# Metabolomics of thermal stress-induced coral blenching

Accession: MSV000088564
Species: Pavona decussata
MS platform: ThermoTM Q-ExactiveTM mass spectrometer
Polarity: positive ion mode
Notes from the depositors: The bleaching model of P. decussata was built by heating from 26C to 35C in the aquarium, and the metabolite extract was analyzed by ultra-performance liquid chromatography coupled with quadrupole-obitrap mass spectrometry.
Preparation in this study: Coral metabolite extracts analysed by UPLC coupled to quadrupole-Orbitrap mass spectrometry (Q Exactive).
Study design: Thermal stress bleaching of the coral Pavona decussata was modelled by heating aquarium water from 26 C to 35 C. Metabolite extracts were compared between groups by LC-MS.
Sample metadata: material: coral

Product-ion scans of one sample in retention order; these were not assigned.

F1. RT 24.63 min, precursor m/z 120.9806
m/z (Th)  rel. int.
56.9654  36
60.9583  157
66.9413  84
84.9601  236
88.9529  999
88.9906  67
97.0078  114
102.9707  60
105.0035  54
106.0042  199
106.9635  341
107.0010  390
111.0236  151
120.9811  38

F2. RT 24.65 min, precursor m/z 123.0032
m/z (Th)  rel. int.
58.9538  49
78.9974  23
79.0545  32
80.9931  37
81.0702  37
95.0859  20
97.0078  385
99.0035  999
108.9901  39
111.0234  178
113.0191  889
117.0137  41

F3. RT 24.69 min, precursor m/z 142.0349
m/z (Th)  rel. int.
72.9376  294
84.9602  237
86.9931  128
90.9481  191
100.0247  532
105.0035  464
113.0191  234
113.9639  562
118.0351  314
119.0191  133
123.0141  156
127.0347  139
128.0193  999
131.9743  437

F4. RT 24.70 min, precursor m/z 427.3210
m/z (Th)  rel. int.
57.0705  367
69.0704  999
71.0860  193
81.0702  126
83.0859  324
86.0968  159
109.1011  132
125.1325  157
191.1063  148
267.1742  591
285.1851  172
299.2363  114
409.3056  168
427.3186  815

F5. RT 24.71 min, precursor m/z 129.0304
m/z (Th)  rel. int.
55.0549  40
69.0704  114
83.0859  50
88.9529  43
99.0034  41
100.0246  23
105.0034  46
113.0191  346
115.0147  999
116.9722  30
123.0139  21
127.0346  262
129.0302  51

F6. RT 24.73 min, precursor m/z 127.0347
m/z (Th)  rel. int.
56.9655  72
57.9355  35
84.9601  999
85.9633  43
99.0036  146
100.0248  49
102.9706  270
105.0035  61
109.1014  47
111.0234  34
113.0192  614
116.9723  56
120.9811  119
127.0347  226

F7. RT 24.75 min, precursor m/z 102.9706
m/z (Th)  rel. int.
56.5431  52
62.1334  57
64.9802  999
65.9304  59
71.0125  57
78.3911  66
97.5351  57
97.6268  130
97.6332  126

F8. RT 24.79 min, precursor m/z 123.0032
m/z (Th)  rel. int.
58.9539  48
78.9972  28
79.0546  51
81.0702  38
95.0857  20
97.0079  376
99.0036  999
107.0737  24
108.9903  30
111.0235  191
113.0191  967
117.0141  42

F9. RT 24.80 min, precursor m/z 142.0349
m/z (Th)  rel. int.
72.9375  283
84.9601  268
86.9931  141
90.9480  188
100.0246  522
105.0035  479
113.0191  246
113.9639  527
118.0350  297
119.0191  131
123.0139  165
127.0347  153
128.0193  999
131.9743  400

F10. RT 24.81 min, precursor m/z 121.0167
m/z (Th)  rel. int.
56.9654  56
60.9584  181
84.9600  365
88.9529  999
88.9906  111
93.0701  38
97.0079  89
102.9704  115
104.9486  49
106.0043  231
106.9635  262
107.0011  500
111.0238  135
121.0162  135

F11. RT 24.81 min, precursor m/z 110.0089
m/z (Th)  rel. int.
51.2373  52
57.8605  57
64.2157  53
64.9075  999
78.8130  62
97.6298  213
101.5970  58
105.0035  216

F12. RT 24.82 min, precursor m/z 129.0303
m/z (Th)  rel. int.
55.0549  37
69.0704  80
83.0860  40
88.9530  45
99.0034  36
100.0246  21
105.0036  54
113.0191  311
115.0148  999
116.9718  37
127.0346  246
129.0303  44
